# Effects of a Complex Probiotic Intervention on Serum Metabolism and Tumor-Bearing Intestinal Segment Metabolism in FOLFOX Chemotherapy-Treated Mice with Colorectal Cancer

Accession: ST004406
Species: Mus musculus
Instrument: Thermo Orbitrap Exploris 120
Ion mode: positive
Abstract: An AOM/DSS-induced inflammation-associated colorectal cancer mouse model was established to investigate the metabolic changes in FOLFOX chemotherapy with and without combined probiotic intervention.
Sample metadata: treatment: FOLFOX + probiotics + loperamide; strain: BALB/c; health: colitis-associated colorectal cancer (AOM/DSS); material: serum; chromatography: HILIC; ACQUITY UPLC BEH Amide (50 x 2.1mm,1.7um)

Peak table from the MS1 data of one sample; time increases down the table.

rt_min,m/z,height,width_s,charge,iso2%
3.75,283.110,6.9e5,3,-,-
3.75,261.605,6.8e5,3,-,-
3.75,559.178,5.1e5,3,-,-
3.75,619.196,5.0e5,3,-,-
3.75,124.997,4.7e5,3,-,-
3.75,71.072,4.3e5,3,-,-
3.75,426.112,4.2e5,3,-,-
3.75,240.099,4.2e5,3,-,-
3.75,383.070,3.9e5,3,-,-
3.75,385.124,3.2e5,3,-,-
3.75,98.985,3.2e5,3,-,-
3.75,86.097,3.1e5,5,-,-
3.75,344.073,2.9e5,3,-,-
3.75,721.221,2.9e5,3,-,-
3.75,86.095,2.7e5,4,-,-
3.75,302.073,2.0e5,3,-,-
3.75,638.148,2.0e5,3,-,-
3.75,71.073,1.8e5,3,-,-
3.75,486.221,1.7e5,3,-,-
3.75,98.982,1.7e5,3,-,-
3.75,758.222,1.4e5,6,-,-
3.75,614.484,1.3e5,6,-,-
3.75,188.176,1.3e5,41,-,-
3.75,92.037,1.1e5,57,-,-
3.76,483.187,1.7e6,3,-,-
3.76,384.065,1.5e6,3,1,-
3.76,521.143,1.4e6,3,-,-
3.76,539.155,8.8e5,3,-,-
3.76,403.134,4.2e5,3,-,-
3.76,673.221,3.4e5,3,-,-
3.76,440.061,3.4e5,4,-,-
3.76,360.124,3.2e5,5,-,-
3.76,225.100,2.8e5,4,-,-
3.76,420.100,2.6e5,3,-,-
3.76,368.109,2.6e5,3,-,-
3.76,610.184,1.9e5,6,-,-
3.76,227.081,1.4e5,4,-,-
3.76,70.023,1.3e5,3,-,-
3.76,570.458,1.2e5,6,-,-
3.76,616.226,1.2e5,4,-,-
